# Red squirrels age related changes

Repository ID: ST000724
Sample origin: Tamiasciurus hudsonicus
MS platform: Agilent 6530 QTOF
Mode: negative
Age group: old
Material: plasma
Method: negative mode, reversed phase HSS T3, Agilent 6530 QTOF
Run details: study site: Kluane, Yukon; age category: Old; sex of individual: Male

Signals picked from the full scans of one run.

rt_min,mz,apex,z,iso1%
0.54,702.877,1.1e4,-,-
0.54,770.865,9.3e3,-,-
0.54,582.880,5.5e3,-,-
0.54,650.865,5.0e3,-,-
0.54,514.893,4.7e3,-,-
0.54,310.931,4.1e3,-,-
0.54,718.854,4.1e3,-,-
0.54,446.905,3.8e3,-,-
0.54,786.840,3.4e3,-,-
0.54,568.903,3.4e3,-,-
0.54,449.024,3.2e3,-,-
0.54,748.870,2.8e3,-,-
0.54,772.869,2.1e3,-,-
0.54,630.883,2.1e3,-,-
0.55,996.822,1.2e4,-,-
0.55,838.854,6.3e3,-,-
0.55,674.981,5.9e3,-,-
0.55,606.994,5.6e3,-,-
0.55,539.007,5.6e3,-,-
0.55,742.970,5.1e3,-,-
0.55,621.010,4.9e3,-,-
0.55,688.997,4.9e3,-,-
0.55,906.843,4.8e3,-,-
0.55,403.032,4.8e3,-,-
0.55,471.018,4.7e3,-,-
0.55,849.851,4.2e3,-,-
0.55,335.044,4.1e3,-,-
0.55,553.021,4.0e3,-,-
0.55,485.036,4.0e3,-,-
0.55,834.844,4.0e3,-,-
0.55,810.951,3.6e3,-,-
0.55,417.047,3.5e3,-,-
0.55,349.060,3.5e3,-,-
0.55,756.984,3.4e3,-,-
0.55,267.056,3.1e3,-,-
0.55,698.869,2.7e3,-,-
0.55,604.871,1.2e4,1,13
0.55,536.885,1.1e4,-,-
0.55,468.897,1.0e4,-,-
0.55,672.859,9.7e3,-,-
